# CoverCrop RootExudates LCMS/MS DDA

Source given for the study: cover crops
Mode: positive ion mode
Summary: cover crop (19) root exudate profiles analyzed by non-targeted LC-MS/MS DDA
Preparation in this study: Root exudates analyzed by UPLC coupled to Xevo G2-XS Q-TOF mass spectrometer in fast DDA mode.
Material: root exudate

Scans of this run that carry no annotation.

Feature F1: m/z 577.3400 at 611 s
138.953,17 | 150.052,15 | 175.074,20 | 232.176,34 | 248.111,17 | 279.127,15 | 287.091,24 | 297.132,20 | 303.057,19 | 320.121,17 | 335.079,19 | 362.912,31 | 396.349,26 | 397.739,19 | 400.144,21 | 408.027,29 | 425.689,23 | 429.300,15 | 442.267,17 | 447.309,15 | 460.234,16 | 496.203,18 | 532.309,17 | 537.296,45 | 539.239,18 | 542.251,25 | 559.339,26 | 577.339,100

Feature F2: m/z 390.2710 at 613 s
89.056,31 | 107.086,28 | 119.088,29 | 122.060,24 | 135.053,81 | 153.090,40 | 167.112,24 | 177.040,35 | 178.081,28 | 208.101,25 | 236.172,28 | 263.253,47 | 275.137,100 | 278.167,25 | 295.164,25 | 303.140,24 | 316.122,29 | 333.248,40 | 349.277,25 | 350.217,24 | 350.234,31 | 350.247,33 | 350.271,32 | 372.279,72 | 375.215,25

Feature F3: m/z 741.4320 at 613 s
129.101,4 | 258.093,5 | 275.071,4 | 334.271,4 | 359.207,6 | 366.212,5 | 379.026,4 | 385.067,7 | 393.311,7 | 434.154,4 | 448.082,4 | 456.780,4 | 465.321,4 | 504.220,4 | 534.336,5 | 536.127,5 | 565.149,4 | 595.326,5 | 599.474,4 | 636.938,4 | 644.977,6 | 671.429,6 | 678.194,4 | 696.852,4 | 707.278,6 | 724.329,5 | 724.389,5 | 741.443,100

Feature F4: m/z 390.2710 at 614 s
107.091,42 | 109.097,33 | 125.087,33 | 164.089,55 | 182.154,33 | 189.153,40 | 207.155,36 | 231.092,33 | 236.204,38 | 238.974,33 | 246.183,62 | 254.013,38 | 255.052,64 | 257.167,38 | 258.742,38 | 261.126,36 | 288.093,45 | 298.337,82 | 310.320,55 | 319.173,40 | 345.115,64 | 349.183,100 | 349.209,87 | 349.257,53 | 350.279,38 | 372.286,38 | 373.236,65 | 381.038,36

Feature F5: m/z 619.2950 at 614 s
87.045,30 | 157.089,39 | 163.145,36 | 191.069,35 | 202.108,35 | 209.061,95 | 265.096,33 | 299.054,62 | 312.873,36 | 322.951,39 | 343.256,32 | 351.221,85 | 352.288,32 | 371.164,41 | 373.168,65 | 389.268,33 | 410.352,100 | 431.122,35 | 452.990,53 | 470.274,45 | 478.331,33 | 480.236,33 | 487.730,32 | 513.989,44 | 537.370,32 | 547.402,52 | 579.133,35 | 596.827,42

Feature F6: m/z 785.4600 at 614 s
183.063,6 | 184.071,5 | 283.160,6 | 361.250,5 | 399.010,5 | 418.199,6 | 439.116,7 | 468.190,6 | 495.221,6 | 527.176,11 | 527.319,5 | 563.800,6 | 660.941,8 | 661.301,6 | 668.338,5 | 671.183,6 | 677.336,6 | 691.148,6 | 706.295,7 | 711.207,6 | 725.333,8 | 744.245,10 | 745.445,9 | 747.135,11 | 763.397,6 | 766.438,6 | 778.414,10 | 785.470,100

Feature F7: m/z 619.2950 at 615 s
122.055,10 | 135.123,11 | 182.062,26 | 217.092,10 | 259.150,28 | 286.107,12 | 295.109,10 | 297.165,11 | 338.867,14 | 355.166,11 | 358.187,15 | 365.156,15 | 373.214,15 | 381.125,14 | 410.169,10 | 412.174,13 | 430.123,24 | 450.192,20 | 451.108,11 | 452.152,12 | 491.299,23 | 495.932,11 | 504.255,12 | 522.306,12 | 525.180,17 | 537.278,13 | 557.419,14 | 619.292,100

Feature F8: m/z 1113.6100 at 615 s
472.137,68 | 490.100,52 | 529.311,92 | 579.094,42 | 624.221,36 | 660.697,38 | 678.339,48 | 800.270,54 | 814.588,54 | 834.123,50 | 892.466,46 | 892.743,40 | 895.793,44 | 903.494,44 | 927.995,76 | 951.662,38 | 959.842,40 | 980.345,56 | 1030.334,44 | 1034.311,52 | 1045.327,40 | 1049.119,100 | 1070.182,36 | 1072.131,48 | 1087.227,36 | 1093.770,42 | 1095.390,42 | 1109.241,40

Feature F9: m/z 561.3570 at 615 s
133.087,23 | 171.960,17 | 189.170,20 | 195.104,22 | 223.156,29 | 235.137,27 | 261.084,17 | 291.121,17 | 297.933,17 | 303.239,19 | 310.135,41 | 380.987,22 | 393.110,20 | 400.319,24 | 408.076,33 | 434.684,24 | 468.705,17 | 486.262,20 | 497.190,25 | 502.265,29 | 511.227,17 | 517.839,30 | 519.651,31 | 521.306,27 | 528.438,40 | 529.334,44 | 545.304,28 | 561.361,100

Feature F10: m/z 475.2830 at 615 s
69.068,41 | 81.078,100 | 92.042,27 | 147.001,27 | 151.155,42 | 173.131,30 | 185.057,40 | 235.166,60 | 242.101,41 | 262.143,51 | 287.276,27 | 295.130,29 | 307.263,27 | 353.174,79 | 361.272,38 | 370.214,37 | 374.174,89 | 392.190,29 | 393.200,38 | 417.049,34 | 419.143,29 | 430.256,29 | 434.231,34 | 437.695,33 | 439.293,67 | 454.271,32 | 457.292,74 | 457.305,53

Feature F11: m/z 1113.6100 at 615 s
301.154,5 | 313.157,5 | 460.189,4 | 527.136,5 | 589.297,6 | 705.357,7 | 727.451,5 | 828.603,6 | 863.782,11 | 871.253,6 | 884.004,6 | 914.241,5 | 921.290,5 | 950.834,4 | 988.479,5 | 1012.391,5 | 1018.187,10 | 1026.899,6 | 1031.953,4 | 1032.900,4 | 1055.459,8 | 1069.120,7 | 1074.037,6 | 1092.534,5 | 1108.796,4 | 1113.594,100

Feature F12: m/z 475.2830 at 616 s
79.057,24 | 120.077,22 | 121.063,24 | 139.080,22 | 146.111,28 | 147.117,34 | 171.127,28 | 211.205,40 | 212.096,44 | 214.014,40 | 260.156,27 | 261.235,22 | 277.214,26 | 292.279,32 | 348.229,71 | 351.132,26 | 352.165,99 | 353.115,93 | 353.182,28 | 353.285,28 | 359.110,26 | 371.290,29 | 393.121,43 | 393.268,30 | 416.317,26 | 434.312,26 | 457.296,100 | 475.278,76
